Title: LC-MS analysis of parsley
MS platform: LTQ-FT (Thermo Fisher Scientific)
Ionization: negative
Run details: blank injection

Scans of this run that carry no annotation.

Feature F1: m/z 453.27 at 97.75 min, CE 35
|m/z|intensità|
|---|---|
|435.16|4|
|407.38|100|

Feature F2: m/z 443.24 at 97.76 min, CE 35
|m/z|intensità|
|---|---|
|427.76|10|
|425.45|25|
|424.47|14|
|415.55|7|
|407.30|12|
|406.45|9|
|399.19|16|
|389.45|28|
|388.27|21|
|387.32|100|
|381.05|8|
|355.38|7|
|353.40|21|
|337.26|13|
|335.20|12|
|293.04|14|
|241.27|6|
|175.74|6|

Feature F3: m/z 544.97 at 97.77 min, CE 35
|m/z|intensità|
|---|---|
|529.48|2|
|527.45|6|
|526.20|9|
|509.75|3|
|508.42|4|
|501.44|10|
|500.51|9|
|499.01|27|
|491.76|6|
|490.32|7|
|481.15|100|
|455.50|5|
|417.32|2|
|407.21|2|
|336.57|4|
|285.00|4|
|240.04|3|
|168.95|4|

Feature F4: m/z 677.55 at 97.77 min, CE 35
|m/z|intensità|
|---|---|
|663.47|53|
|660.09|72|
|658.33|27|
|656.32|53|
|642.57|64|
|635.80|38|
|634.49|28|
|632.02|100|
|616.64|57|
|610.31|82|
|597.41|39|
|592.03|15|
|565.03|30|
|534.48|17|
|532.15|24|
|528.21|56|
|432.67|28|
|310.30|15|

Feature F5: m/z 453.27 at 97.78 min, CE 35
|m/z|intensità|
|---|---|
|436.25|5|
|435.48|3|
|408.38|100|
|407.51|19|

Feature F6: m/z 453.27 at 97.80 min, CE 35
|m/z|intensità|
|---|---|
|435.08|5|
|407.40|100|

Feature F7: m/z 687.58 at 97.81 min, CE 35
|m/z|intensità|
|---|---|
|641.73|100|

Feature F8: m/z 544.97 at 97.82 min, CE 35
|m/z|intensità|
|---|---|
|527.40|10|
|526.44|4|
|517.35|3|
|507.08|2|
|500.37|16|
|499.41|7|
|498.40|5|
|490.99|4|
|489.34|2|
|481.02|100|
|286.97|3|
|243.30|2|
|209.06|3|

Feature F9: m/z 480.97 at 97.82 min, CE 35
|m/z|intensità|
|---|---|
|464.73|3|
|464.06|8|
|463.39|65|
|462.38|35|
|449.32|30|
|445.32|4|
|437.14|12|
|436.11|8|
|434.87|100|
|419.04|6|
|417.07|8|
|386.79|6|
|331.16|44|
|281.04|56|
|231.06|9|
|229.14|4|
|219.06|10|
|168.99|23|

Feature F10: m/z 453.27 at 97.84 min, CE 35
|m/z|intensità|
|---|---|
|435.01|6|
|407.34|100|

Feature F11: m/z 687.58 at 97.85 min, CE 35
|m/z|intensità|
|---|---|
|672.22|5|
|671.33|4|
|670.30|2|
|641.67|100|

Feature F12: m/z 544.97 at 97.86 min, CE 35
|m/z|intensità|
|---|---|
|527.63|3|
|526.92|4|
|501.27|3|
|500.14|9|
|499.17|2|
|481.15|100|
|397.31|2|

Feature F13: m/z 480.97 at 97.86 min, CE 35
|m/z|intensità|
|---|---|
|480.76|15|
|478.31|6|
|463.35|45|
|462.48|20|
|449.52|41|
|448.37|5|
|437.30|18|
|435.45|46|
|434.49|41|
|421.50|6|
|419.52|9|
|331.12|62|
|281.87|7|
|281.03|100|
|231.10|9|
|219.03|21|
|212.85|7|
|169.03|30|

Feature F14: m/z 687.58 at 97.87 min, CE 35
|m/z|intensità|
|---|---|
|673.33|3|
|672.23|9|
|670.92|6|
|669.93|4|
|666.39|7|
|652.58|2|
|644.69|4|
|642.80|100|
|642.01|15|
|591.95|4|
|581.12|3|

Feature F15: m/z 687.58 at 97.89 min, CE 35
|m/z|intensità|
|---|---|
|671.27|3|
|670.45|3|
|669.31|4|
|641.78|100|

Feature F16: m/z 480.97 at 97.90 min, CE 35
|m/z|intensità|
|---|---|
|464.54|8|
|463.32|38|
|462.65|27|
|449.40|26|
|437.44|6|
|435.63|18|
|434.60|45|
|413.40|9|
|405.02|9|
|400.92|6|
|331.11|64|
|310.29|6|
|306.98|6|
|281.05|100|
|231.02|11|
|219.00|21|
|211.05|8|
|169.00|45|

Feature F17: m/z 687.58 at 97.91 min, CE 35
|m/z|intensità|
|---|---|
|671.96|6|
|670.39|2|
|644.52|3|
|642.77|100|
|641.83|16|
|600.62|3|
|581.04|5|
|408.01|2|

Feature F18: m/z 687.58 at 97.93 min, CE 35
|m/z|intensità|
|---|---|
|673.20|5|
|670.48|8|
|652.27|6|
|642.77|100|
|642.08|20|
|581.11|4|

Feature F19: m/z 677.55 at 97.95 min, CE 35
|m/z|intensità|
|---|---|
|670.45|43|
|663.02|66|
|662.10|37|
|661.17|100|
|652.41|18|
|651.51|25|
|645.43|39|
|643.26|75|
|637.25|43|
|633.23|31|
|607.47|18|
|493.30|21|
|465.10|18|
|443.24|40|
|426.97|40|
|381.44|21|
|271.47|67|
|269.27|44|

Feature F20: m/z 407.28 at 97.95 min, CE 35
|m/z|intensità|
|---|---|
|389.37|100|

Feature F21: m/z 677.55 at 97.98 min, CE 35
|m/z|intensità|
|---|---|
|677.59|25|
|660.15|69|
|659.38|100|
|649.96|14|
|642.04|16|
|641.25|25|
|635.01|28|
|633.42|34|
|631.23|73|
|627.64|13|
|619.02|34|
|613.25|20|
|605.20|28|
|593.12|39|
|519.65|26|
|440.11|17|
|411.22|13|
|408.65|15|

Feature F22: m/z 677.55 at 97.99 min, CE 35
|m/z|intensità|
|---|---|
|663.57|77|
|661.88|74|
|661.22|48|
|643.35|36|
|636.34|33|
|625.44|52|
|623.79|66|
|621.55|21|
|614.13|30|
|613.19|22|
|593.72|52|
|425.10|30|
|415.26|31|
|410.96|62|
|407.20|20|
|375.32|25|
|353.39|20|
|271.36|100|

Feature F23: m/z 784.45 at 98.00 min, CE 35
|m/z|intensità|
|---|---|
|768.05|4|
|767.09|10|
|749.69|28|
|748.59|9|
|740.51|2|
|455.26|67|
|454.23|100|
|439.24|3|

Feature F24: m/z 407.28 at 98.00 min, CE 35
|m/z|intensità|
|---|---|
|389.33|100|

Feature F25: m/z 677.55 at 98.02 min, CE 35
|m/z|intensità|
|---|---|
|677.80|100|
|668.79|57|
|659.36|73|
|635.43|50|
|633.13|71|
|631.18|56|
|623.28|60|
|615.79|29|
|611.98|19|
|610.23|30|
|605.40|21|
|587.47|11|
|541.54|12|
|461.53|11|
|441.40|14|
|421.58|25|
|335.40|14|
|303.96|12|

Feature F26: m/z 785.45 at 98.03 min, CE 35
|m/z|intensità|
|---|---|
|767.11|10|
|749.60|13|
|748.95|7|
|740.52|5|
|455.35|44|
|454.21|100|
|452.29|2|
|439.38|3|

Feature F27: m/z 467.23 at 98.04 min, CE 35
|m/z|intensità|
|---|---|
|451.47|2|
|450.36|25|
|449.31|100|
|421.10|3|

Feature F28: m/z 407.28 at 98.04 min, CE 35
|m/z|intensità|
|---|---|
|389.33|100|

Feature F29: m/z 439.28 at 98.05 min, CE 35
|m/z|intensità|
|---|---|
|439.13|19|
|422.49|11|
|421.41|100|
|420.40|8|
|419.59|24|
|404.23|9|
|403.22|16|
|401.18|16|
|399.49|10|
|395.54|23|
|394.17|11|
|393.08|21|
|386.91|10|
|385.38|8|
|384.32|8|
|381.31|26|
|367.14|11|
|312.78|12|

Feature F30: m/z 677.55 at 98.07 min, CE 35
|m/z|intensità|
|---|---|
|677.37|89|
|666.18|26|
|660.09|57|
|659.02|34|
|641.27|74|
|636.86|32|
|634.20|45|
|633.47|31|
|631.30|100|
|621.52|25|
|615.92|22|
|613.09|33|
|604.29|19|
|594.40|19|
|572.69|20|
|560.98|25|
|550.89|15|
|267.15|19|

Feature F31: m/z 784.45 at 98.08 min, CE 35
|m/z|intensità|
|---|---|
|776.39|2|
|767.88|5|
|767.07|8|
|749.65|17|
|748.68|16|
|746.96|3|
|741.53|7|
|740.40|7|
|739.41|3|
|731.75|2|
|730.91|2|
|455.32|62|
|454.23|100|

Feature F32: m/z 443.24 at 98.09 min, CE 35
|m/z|intensità|
|---|---|
|427.06|39|
|409.38|12|
|407.31|6|
|400.44|7|
|398.98|5|
|390.43|5|
|389.36|20|
|388.41|42|
|387.46|22|
|381.13|100|
|355.07|6|
|353.96|5|
|353.24|28|
|335.27|7|
|327.20|5|
|271.30|10|
|205.39|7|
|150.91|5|

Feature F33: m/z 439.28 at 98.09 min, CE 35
|m/z|intensità|
|---|---|
|421.86|6|
|421.13|100|
|403.16|27|
|401.47|13|
|397.65|18|
|395.36|18|
|392.92|14|
|379.57|44|
|377.49|30|
|359.35|14|
|353.52|10|
|349.27|14|
|321.52|6|
|311.28|6|
|244.30|11|
|228.17|6|
|195.21|6|
|189.69|5|

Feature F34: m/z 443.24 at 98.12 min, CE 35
|m/z|intensità|
|---|---|
|427.24|6|
|425.15|22|
|423.26|5|
|415.59|4|
|407.23|27|
|399.23|7|
|398.17|6|
|389.46|22|
|388.79|12|
|387.44|100|
|370.32|5|
|353.38|25|
|337.18|15|
|335.31|9|
|293.12|6|
|277.31|11|
|271.26|5|
|239.38|4|

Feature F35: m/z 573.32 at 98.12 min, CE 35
|m/z|intensità|
|---|---|
|555.63|14|
|554.86|5|
|529.04|5|
|527.24|3|
|519.45|100|

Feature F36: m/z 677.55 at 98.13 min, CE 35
|m/z|intensità|
|---|---|
|661.76|60|
|660.75|33|
|659.97|89|
|645.19|19|
|642.72|15|
|634.28|22|
|632.23|100|
|624.92|32|
|615.76|15|
|610.59|12|
|597.43|14|
|574.98|29|
|563.80|12|
|529.67|34|
|520.81|14|
|312.48|16|
|300.37|17|
|268.22|13|

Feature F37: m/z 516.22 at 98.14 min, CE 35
|m/z|intensità|
|---|---|
|516.13|22|
|509.32|12|
|507.95|10|
|501.67|17|
|499.30|27|
|498.27|16|
|497.47|58|
|495.85|8|
|483.90|14|
|480.38|12|
|470.21|100|
|451.53|10|
|439.37|17|
|437.20|16|
|403.49|13|
|347.09|11|
|305.20|9|
|181.92|8|

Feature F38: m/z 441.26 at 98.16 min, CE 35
|m/z|intensità|
|---|---|
|427.36|10|
|425.38|38|
|424.58|27|
|407.33|28|
|399.53|31|
|398.65|7|
|397.15|10|
|389.38|51|
|388.59|20|
|387.35|100|
|369.29|10|
|355.30|14|
|353.40|22|
|337.27|18|
|327.25|6|
|299.34|6|
|277.30|15|
|184.95|6|

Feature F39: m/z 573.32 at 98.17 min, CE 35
|m/z|intensità|
|---|---|
|556.13|4|
|555.11|13|
|529.02|5|
|527.18|4|
|519.42|100|
|275.20|2|

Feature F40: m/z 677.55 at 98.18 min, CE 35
|m/z|intensità|
|---|---|
|677.89|28|
|663.46|63|
|662.05|27|
|660.33|100|
|643.05|87|
|642.18|47|
|635.27|79|
|632.45|73|
|624.46|60|
|616.56|68|
|597.39|26|
|566.46|47|
|564.32|50|
|410.77|36|
|395.65|80|
|392.26|40|
|316.35|32|
|268.99|36|

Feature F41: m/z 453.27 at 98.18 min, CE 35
|m/z|intensità|
|---|---|
|436.05|7|
|408.39|100|
|407.48|25|

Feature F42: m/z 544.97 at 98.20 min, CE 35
|m/z|intensità|
|---|---|
|500.49|3|
|481.05|100|

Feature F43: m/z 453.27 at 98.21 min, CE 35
|m/z|intensità|
|---|---|
|435.08|5|
|407.45|100|

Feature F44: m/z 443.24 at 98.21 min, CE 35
|m/z|intensità|
|---|---|
|437.40|6|
|425.41|23|
|424.58|16|
|407.41|15|
|406.58|6|
|399.41|6|
|397.07|17|
|389.40|34|
|388.23|15|
|387.29|100|
|383.33|9|
|381.52|6|
|355.36|10|
|353.26|33|
|337.24|23|
|277.47|13|
|271.03|8|
|255.24|8|

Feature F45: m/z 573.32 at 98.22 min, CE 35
|m/z|intensità|
|---|---|
|555.99|3|
|555.24|13|
|537.25|3|
|529.09|6|
|519.52|100|

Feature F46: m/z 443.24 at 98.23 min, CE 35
|m/z|intensità|
|---|---|
|430.39|6|
|428.40|10|
|427.25|43|
|426.40|8|
|415.78|7|
|414.31|8|
|407.38|9|
|399.48|9|
|390.61|7|
|389.34|36|
|388.28|56|
|387.09|6|
|381.08|100|
|355.39|14|
|353.17|7|
|349.20|8|
|271.26|9|
|183.23|6|

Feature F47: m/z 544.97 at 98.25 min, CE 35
|m/z|intensità|
|---|---|
|500.32|3|
|481.08|100|

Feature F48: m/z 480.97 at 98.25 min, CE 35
|m/z|intensità|
|---|---|
|463.37|15|
|462.42|10|
|449.46|12|
|445.25|5|
|435.46|4|
|434.66|7|
|419.62|6|
|418.57|3|
|416.54|3|
|332.17|8|
|331.10|72|
|282.11|2|
|281.02|100|
|232.87|3|
|230.88|6|
|229.12|2|
|219.02|29|
|168.97|30|

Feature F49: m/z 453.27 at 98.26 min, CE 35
|m/z|intensità|
|---|---|
|435.11|4|
|407.33|100|

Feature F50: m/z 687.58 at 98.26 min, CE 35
|m/z|intensità|
|---|---|
|671.72|4|
|669.91|3|
|668.90|3|
|641.79|100|

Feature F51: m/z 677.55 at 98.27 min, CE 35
|m/z|intensità|
|---|---|
|661.99|16|
|660.95|18|
|660.27|100|
|659.08|28|
|642.62|30|
|634.47|25|
|633.41|17|
|632.34|21|
|631.38|26|
|614.37|25|
|613.12|15|
|610.49|32|
|603.41|21|
|591.91|23|
|539.04|23|
|510.48|19|
|437.45|21|
|329.87|32|

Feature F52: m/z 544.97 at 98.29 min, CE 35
|m/z|intensità|
|---|---|
|499.29|2|
|481.07|100|

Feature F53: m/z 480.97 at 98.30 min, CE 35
|m/z|intensità|
|---|---|
|481.02|4|
|478.36|3|
|466.05|3|
|463.42|12|
|462.46|3|
|461.44|3|
|449.25|3|
|436.70|3|
|435.29|7|
|434.14|4|
|418.59|3|
|332.04|5|
|331.05|75|
|282.13|4|
|281.02|100|
|231.11|7|
|219.05|22|
|168.98|31|

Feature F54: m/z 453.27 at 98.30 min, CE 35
|m/z|intensità|
|---|---|
|435.26|4|
|407.39|100|

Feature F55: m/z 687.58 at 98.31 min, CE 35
|m/z|intensità|
|---|---|
|671.39|2|
|669.03|2|
|641.70|100|
|626.07|3|

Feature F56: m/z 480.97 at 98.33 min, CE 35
|m/z|intensità|
|---|---|
|463.41|10|
|462.43|7|
|449.50|6|
|437.50|5|
|436.27|2|
|435.19|3|
|434.31|6|
|419.52|3|
|418.76|3|
|418.06|4|
|412.02|4|
|408.10|2|
|365.05|3|
|331.09|70|
|281.07|100|
|231.01|4|
|219.01|26|
|169.01|43|

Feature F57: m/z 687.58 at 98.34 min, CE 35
|m/z|intensità|
|---|---|
|670.61|2|
|669.58|2|
|641.81|100|

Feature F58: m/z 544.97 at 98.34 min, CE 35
|m/z|intensità|
|---|---|
|528.46|4|
|527.48|16|
|502.25|13|
|501.23|14|
|500.28|11|
|499.12|3|
|489.40|2|
|482.16|100|
|481.40|23|
|473.26|2|

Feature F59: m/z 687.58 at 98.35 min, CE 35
|m/z|intensità|
|---|---|
|673.22|2|
|672.31|2|
|669.44|6|
|642.78|100|
|641.78|18|
|583.72|2|
|581.27|4|
|570.44|2|
|418.19|2|

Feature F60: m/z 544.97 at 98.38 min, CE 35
|m/z|intensità|
|---|---|
|528.45|2|
|527.35|12|
|502.28|3|
|501.43|9|
|499.96|6|
|491.38|8|
|482.09|100|
|481.20|17|
|292.76|3|

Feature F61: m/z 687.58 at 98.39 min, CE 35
|m/z|intensità|
|---|---|
|687.90|5|
|673.19|3|
|671.50|6|
|670.55|11|
|644.17|5|
|642.87|100|
|642.26|43|
|619.82|2|
|607.50|3|
|591.84|2|
|581.21|9|
|564.30|2|
|551.75|2|
|548.82|3|
|434.99|6|
|433.92|3|

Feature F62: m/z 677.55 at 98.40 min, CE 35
|m/z|intensità|
|---|---|
|662.51|11|
|661.21|100|
|660.35|8|
|641.80|28|
|635.40|6|
|633.20|14|
|625.65|28|
|614.99|9|
|598.31|10|
|565.82|5|
|559.31|17|
|547.48|29|
|481.53|11|
|411.21|9|
|404.92|6|
|353.02|6|
|325.24|16|
|236.22|5|

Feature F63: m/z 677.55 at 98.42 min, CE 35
|m/z|intensità|
|---|---|
|677.75|44|
|674.10|22|
|660.18|30|
|659.02|66|
|641.62|31|
|633.15|24|
|631.07|100|
|623.28|26|
|616.44|23|
|613.23|64|
|605.39|21|
|599.91|21|
|581.53|36|
|569.47|30|
|549.49|20|
|524.19|41|
|509.51|19|
|471.94|27|

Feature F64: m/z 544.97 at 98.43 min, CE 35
|m/z|intensità|
|---|---|
|528.36|2|
|527.40|15|
|502.26|8|
|501.29|6|
|500.36|8|
|491.25|4|
|482.20|100|
|480.98|5|
|472.28|2|

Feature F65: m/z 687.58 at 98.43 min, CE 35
|m/z|intensità|
|---|---|
|673.45|4|
|670.46|6|
|650.34|2|
|645.68|5|
|642.75|100|
|641.88|11|
|620.39|3|
|616.36|2|
|580.99|5|
|573.93|2|
|532.83|2|

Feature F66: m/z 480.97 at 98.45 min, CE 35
|m/z|intensità|
|---|---|
|481.09|14|
|464.30|5|
|463.46|12|
|450.48|3|
|449.32|5|
|445.63|3|
|438.38|4|
|437.33|10|
|435.50|10|
|419.49|3|
|332.01|6|
|331.03|73|
|282.15|10|
|281.10|100|
|269.09|3|
|231.02|6|
|219.00|30|
|169.02|39|

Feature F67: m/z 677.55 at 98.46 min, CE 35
|m/z|intensità|
|---|---|
|677.24|24|
|660.00|100|
|658.85|36|
|641.50|34|
|633.95|14|
|633.35|17|
|631.34|87|
|623.38|31|
|613.38|21|
|610.45|16|
|609.20|29|
|605.22|38|
|592.99|23|
|578.10|45|
|541.12|38|
|453.73|31|
|379.46|31|
|269.21|25|

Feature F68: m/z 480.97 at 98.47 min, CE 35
|m/z|intensità|
|---|---|
|481.07|10|
|464.45|3|
|463.53|6|
|449.20|3|
|438.56|2|
|437.47|10|
|435.36|5|
|419.29|2|
|332.11|7|
|331.02|72|
|282.07|9|
|281.06|100|
|269.15|3|
|231.04|9|
|218.97|22|
|168.96|45|

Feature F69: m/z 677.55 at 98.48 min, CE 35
|m/z|intensità|
|---|---|
|661.29|100|
|650.77|6|
|649.82|6|
|643.30|35|
|634.64|13|
|633.33|18|
|607.31|10|
|598.23|6|
|581.55|5|
|579.36|9|
|573.65|5|
|533.60|5|
|483.22|18|
|427.06|5|
|410.94|16|
|385.32|6|
|353.37|7|
|339.47|6|

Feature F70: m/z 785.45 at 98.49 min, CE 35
|m/z|intensità|
|---|---|
|768.24|3|
|767.03|7|
|749.64|27|
|748.59|5|
|747.10|3|
|741.50|3|
|740.70|5|
|455.25|64|
|454.28|100|
|440.28|6|

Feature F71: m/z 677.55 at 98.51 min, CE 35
|m/z|intensità|
|---|---|
|668.14|40|
|661.35|29|
|660.52|79|
|659.20|62|
|649.73|24|
|633.08|18|
|631.10|100|
|628.01|25|
|623.61|33|
|616.31|27|
|610.52|30|
|605.35|33|
|599.31|31|
|549.34|20|
|443.25|24|
|441.44|23|
|407.28|23|
|372.87|18|

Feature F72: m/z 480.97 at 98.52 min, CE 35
|m/z|intensità|
|---|---|
|481.21|9|
|464.27|2|
|463.26|8|
|437.48|9|
|435.49|11|
|332.04|6|
|331.01|74|
|282.11|8|
|281.00|100|
|269.14|2|
|230.98|6|
|219.03|25|
|169.94|2|
|169.02|32|

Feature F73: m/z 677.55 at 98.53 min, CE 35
|m/z|intensità|
|---|---|
|662.29|17|
|661.29|100|
|635.74|10|
|621.68|37|
|612.19|10|
|608.32|35|
|605.54|9|
|593.40|11|
|567.91|9|
|453.42|12|
|427.25|22|
|416.94|8|
|415.21|20|
|411.07|51|
|387.38|18|
|363.64|7|
|348.98|9|
|271.40|8|

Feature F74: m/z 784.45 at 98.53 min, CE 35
|m/z|intensità|
|---|---|
|767.74|6|
|766.90|7|
|749.66|38|
|748.52|7|
|741.38|2|
|740.52|6|
|721.35|4|
|567.31|3|
|455.32|54|
|454.19|100|
|440.43|3|
|439.34|4|
